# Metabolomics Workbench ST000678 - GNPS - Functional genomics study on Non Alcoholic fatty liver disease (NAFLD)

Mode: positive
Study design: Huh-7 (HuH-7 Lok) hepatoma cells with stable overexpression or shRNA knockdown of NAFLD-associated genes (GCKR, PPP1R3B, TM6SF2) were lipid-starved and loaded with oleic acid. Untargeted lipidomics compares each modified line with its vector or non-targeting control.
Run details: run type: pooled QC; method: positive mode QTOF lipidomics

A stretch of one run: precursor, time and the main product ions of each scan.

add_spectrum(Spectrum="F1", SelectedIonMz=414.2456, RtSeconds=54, mz_values=np.array([397.201, 313.121, 263.129, 247.131, 199.110, 135.080, 133.063, 119.085, 107.085]), intensity_values=np.array([100, 3, 20, 5, 3, 14, 5, 68, 3]))

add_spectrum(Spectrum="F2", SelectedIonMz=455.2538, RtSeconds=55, mz_values=np.array([455.253, 453.721, 438.347, 437.327, 402.297, 335.195, 119.087, 59.062]), intensity_values=np.array([100, 1, 2, 1, 1, 1, 1, 17]))

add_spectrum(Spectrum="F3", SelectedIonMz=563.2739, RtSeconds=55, mz_values=np.array([563.270, 527.294, 507.226, 503.304, 503.242, 459.194, 459.170, 361.265, 59.062]), intensity_values=np.array([100, 1, 1, 4, 1, 3, 4, 1, 8]))

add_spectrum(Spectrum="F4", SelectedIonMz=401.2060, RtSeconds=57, mz_values=np.array([401.209, 366.298, 89.116, 88.113, 59.062]), intensity_values=np.array([100, 2, 4, 11, 51]))

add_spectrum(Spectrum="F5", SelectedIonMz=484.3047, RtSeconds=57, mz_values=np.array([484.307, 467.374, 449.361, 431.354, 413.341, 403.358, 395.333, 389.342, 387.326, 385.351, 371.335, 349.267, 329.256, 327.206, 289.256, 263.204, 123.116, 88.113]), intensity_values=np.array([100, 50, 55, 55, 38, 38, 6, 10, 2, 4, 3, 3, 2, 4, 2, 2, 2, 28]))

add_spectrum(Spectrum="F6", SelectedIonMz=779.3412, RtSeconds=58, mz_values=np.array([779.334, 437.236, 437.194, 437.142, 381.112, 365.137, 275.275, 274.276]), intensity_values=np.array([41, 3, 100, 5, 19, 62, 6, 7]))

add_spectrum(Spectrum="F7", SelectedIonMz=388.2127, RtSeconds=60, mz_values=np.array([388.217, 371.321, 371.289, 371.259, 371.200, 353.306, 353.274, 353.235, 343.164, 339.252, 339.215, 335.304, 335.265, 321.249, 321.222, 321.204, 315.133, 314.127, 293.256, 259.204, 259.069, 231.083, 175.014, 163.076, 133.063, 131.084, 129.055, 109.108]), intensity_values=np.array([100, 21, 3, 9, 88, 3, 14, 5, 6, 8, 6, 7, 3, 7, 4, 3, 46, 5, 4, 3, 4, 5, 12, 11, 5, 3, 3, 3]))

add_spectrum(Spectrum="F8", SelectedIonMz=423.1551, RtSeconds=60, mz_values=np.array([423.159, 406.167, 405.307, 350.096, 346.022, 294.038, 251.059, 214.993, 111.094, 85.031]), intensity_values=np.array([100, 12, 1, 7, 1, 1, 1, 1, 2, 1]))

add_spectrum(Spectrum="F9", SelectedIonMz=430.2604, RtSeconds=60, mz_values=np.array([430.262, 413.325, 413.290, 413.219, 395.318, 395.182, 385.200, 381.264, 363.291, 349.236, 331.258, 314.124, 313.139, 279.123, 263.238, 225.188, 133.063, 115.075, 88.113, 88.075, 59.062]), intensity_values=np.array([100, 7, 5, 32, 4, 9, 3, 10, 5, 3, 4, 3, 5, 7, 4, 3, 16, 9, 85, 4, 3]))

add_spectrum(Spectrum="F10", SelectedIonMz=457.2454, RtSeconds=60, mz_values=np.array([457.251, 444.471, 440.354, 440.338, 440.291, 440.275, 439.351, 439.302, 423.239, 422.367, 422.325, 404.328, 398.200, 397.142, 397.123, 386.318, 337.211, 311.113, 305.131, 304.234, 198.993, 180.981, 161.132, 135.085, 133.103, 119.084, 88.113, 59.062]), intensity_values=np.array([100, 1, 1, 1, 1, 5, 2, 2, 4, 1, 2, 3, 1, 1, 2, 1, 5, 2, 1, 2, 1, 3, 7, 2, 2, 2, 1, 16]))

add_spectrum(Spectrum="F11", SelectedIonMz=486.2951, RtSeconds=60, mz_values=np.array([486.299, 469.387, 469.350, 469.326, 469.235, 469.185, 468.397, 468.370, 451.378, 451.348, 451.301, 433.381, 433.357, 426.253, 415.353, 415.314, 405.361, 403.198, 397.344, 391.333, 384.294, 383.113, 359.304, 335.252, 263.236, 263.198, 173.077, 88.113]), intensity_values=np.array([100, 11, 4, 1, 3, 4, 2, 3, 13, 4, 3, 6, 16, 1, 13, 4, 4, 2, 5, 2, 3, 2, 1, 3, 3, 2, 1, 23]))

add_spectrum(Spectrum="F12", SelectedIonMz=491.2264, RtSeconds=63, mz_values=np.array([491.234, 474.378, 474.340, 474.228, 473.373, 473.358, 473.264, 456.356, 456.246, 455.347, 437.343, 432.224, 431.224, 431.199, 429.033, 408.975, 403.359, 363.256, 357.275, 339.194, 317.250, 293.190, 286.259, 283.098, 280.119, 279.126, 104.108, 59.062]), intensity_values=np.array([100, 3, 2, 2, 7, 19, 2, 5, 7, 15, 10, 67, 13, 4, 4, 3, 5, 3, 4, 5, 8, 2, 4, 6, 4, 4, 5, 15]))

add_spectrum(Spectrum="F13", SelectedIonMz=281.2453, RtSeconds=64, mz_values=np.array([281.243, 263.245, 263.206, 245.227, 207.092, 206.091, 198.121, 163.155, 151.028, 150.025, 149.022, 122.032, 81.071, 58.073]), intensity_values=np.array([30, 5, 6, 4, 26, 15, 3, 5, 100, 83, 63, 5, 3, 3]))

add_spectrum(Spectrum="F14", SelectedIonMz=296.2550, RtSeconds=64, mz_values=np.array([296.256, 279.158, 205.085, 149.022]), intensity_values=np.array([10, 30, 18, 100]))

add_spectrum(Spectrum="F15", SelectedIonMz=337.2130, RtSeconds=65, mz_values=np.array([337.211, 319.260, 254.149, 187.110, 159.120, 133.063, 119.081, 59.062]), intensity_values=np.array([100, 6, 7, 4, 5, 16, 4, 98]))

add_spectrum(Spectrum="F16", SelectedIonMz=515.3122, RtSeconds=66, mz_values=np.array([515.312, 498.265, 483.233, 480.390, 462.357, 455.245, 377.195, 301.156, 256.237, 237.123, 237.092, 119.088, 101.114, 59.063]), intensity_values=np.array([100, 3, 1, 3, 2, 2, 1, 1, 1, 1, 1, 1, 1, 7]))

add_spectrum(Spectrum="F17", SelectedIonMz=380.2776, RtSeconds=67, mz_values=np.array([380.277, 363.318, 363.284, 363.268, 363.226, 346.021, 346.008, 302.017, 258.040, 251.050, 213.185, 213.180, 149.023, 102.128]), intensity_values=np.array([49, 10, 4, 3, 10, 10, 6, 7, 4, 9, 5, 3, 6, 100]))

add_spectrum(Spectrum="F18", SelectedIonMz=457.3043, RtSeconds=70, mz_values=np.array([457.303, 440.356, 440.261, 439.377, 422.370, 422.341, 404.320, 403.367, 399.247, 398.208, 397.288, 397.246, 397.161, 394.341, 386.329, 386.299, 343.266, 337.199, 299.151, 161.135, 133.106, 119.085, 88.110, 59.063]), intensity_values=np.array([100, 4, 3, 1, 1, 4, 4, 1, 12, 1, 1, 1, 1, 4, 1, 1, 1, 6, 2, 3, 1, 1, 1, 22]))

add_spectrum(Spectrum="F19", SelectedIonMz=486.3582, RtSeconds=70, mz_values=np.array([486.354, 469.387, 451.398, 451.376, 451.345, 451.313, 437.350, 437.300, 433.372, 433.350, 433.283, 432.357, 431.346, 423.350, 415.360, 415.325, 405.370, 401.305, 399.255, 397.348, 391.369, 387.351, 383.115, 281.236, 277.227, 119.088, 88.113, 71.060]), intensity_values=np.array([100, 21, 4, 13, 6, 2, 1, 1, 14, 9, 1, 2, 1, 1, 25, 1, 5, 1, 3, 5, 4, 1, 3, 1, 3, 1, 26, 1]))

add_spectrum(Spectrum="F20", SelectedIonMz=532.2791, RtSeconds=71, mz_values=np.array([532.281, 515.351, 473.208, 403.236, 104.106, 86.095]), intensity_values=np.array([100, 2, 16, 1, 2, 1]))

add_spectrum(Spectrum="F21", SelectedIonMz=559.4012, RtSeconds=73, mz_values=np.array([559.395, 557.514, 500.224, 499.223, 162.954, 104.106]), intensity_values=np.array([82, 4, 100, 17, 5, 13]))

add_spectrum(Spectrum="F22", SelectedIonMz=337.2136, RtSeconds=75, mz_values=np.array([337.212, 320.233, 319.271, 319.234, 279.089, 277.215, 254.154, 84.081, 59.062]), intensity_values=np.array([100, 6, 3, 3, 9, 3, 3, 3, 78]))

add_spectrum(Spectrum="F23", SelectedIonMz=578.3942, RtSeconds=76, mz_values=np.array([578.395, 520.341, 502.332, 184.073]), intensity_values=np.array([16, 100, 6, 13]))

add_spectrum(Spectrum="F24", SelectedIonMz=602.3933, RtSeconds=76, mz_values=np.array([602.392, 544.340, 526.329, 184.072]), intensity_values=np.array([20, 100, 5, 11]))

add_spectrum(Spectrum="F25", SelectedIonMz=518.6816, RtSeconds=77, mz_values=np.array([516.303, 502.350, 502.318, 501.292, 500.309, 494.318, 483.403, 483.362, 483.333, 483.319, 482.383, 482.373, 459.253, 459.228, 458.254, 438.378, 438.354, 421.350, 381.290, 313.271, 281.180, 239.147, 184.075, 159.118, 159.071, 146.981, 104.105]), intensity_values=np.array([4, 12, 12, 37, 8, 12, 8, 12, 20, 20, 20, 8, 40, 22, 28, 100, 8, 67, 51, 23, 12, 14, 65, 7, 9, 5, 13]))

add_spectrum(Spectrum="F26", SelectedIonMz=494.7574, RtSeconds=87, mz_values=np.array([477.410, 477.386, 477.354, 476.380, 476.312, 459.369, 459.340, 458.356, 441.386, 441.343, 440.392, 440.353, 434.384, 434.367, 431.341, 416.358, 413.335, 363.241, 360.308, 311.261, 237.228, 184.073, 104.108]), intensity_values=np.array([34, 35, 37, 73, 23, 50, 17, 13, 30, 70, 8, 45, 17, 7, 13, 49, 4, 4, 8, 21, 12, 100, 4]))

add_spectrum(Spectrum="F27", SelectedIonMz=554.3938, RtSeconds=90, mz_values=np.array([554.397, 496.341, 478.332, 184.073]), intensity_values=np.array([15, 100, 7, 16]))

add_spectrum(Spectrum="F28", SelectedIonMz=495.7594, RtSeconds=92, mz_values=np.array([478.328, 313.273, 184.073, 124.999, 104.106]), intensity_values=np.array([46, 6, 100, 4, 17]))

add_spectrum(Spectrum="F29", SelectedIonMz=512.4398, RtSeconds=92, mz_values=np.array([495.392, 477.393, 459.383, 327.200, 283.178, 221.136, 177.112, 133.085, 89.060]), intensity_values=np.array([27, 5, 5, 100, 3, 4, 11, 22, 10]))

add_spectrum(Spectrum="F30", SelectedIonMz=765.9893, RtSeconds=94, mz_values=np.array([765.988, 518.322, 459.250]), intensity_values=np.array([25, 100, 21]))
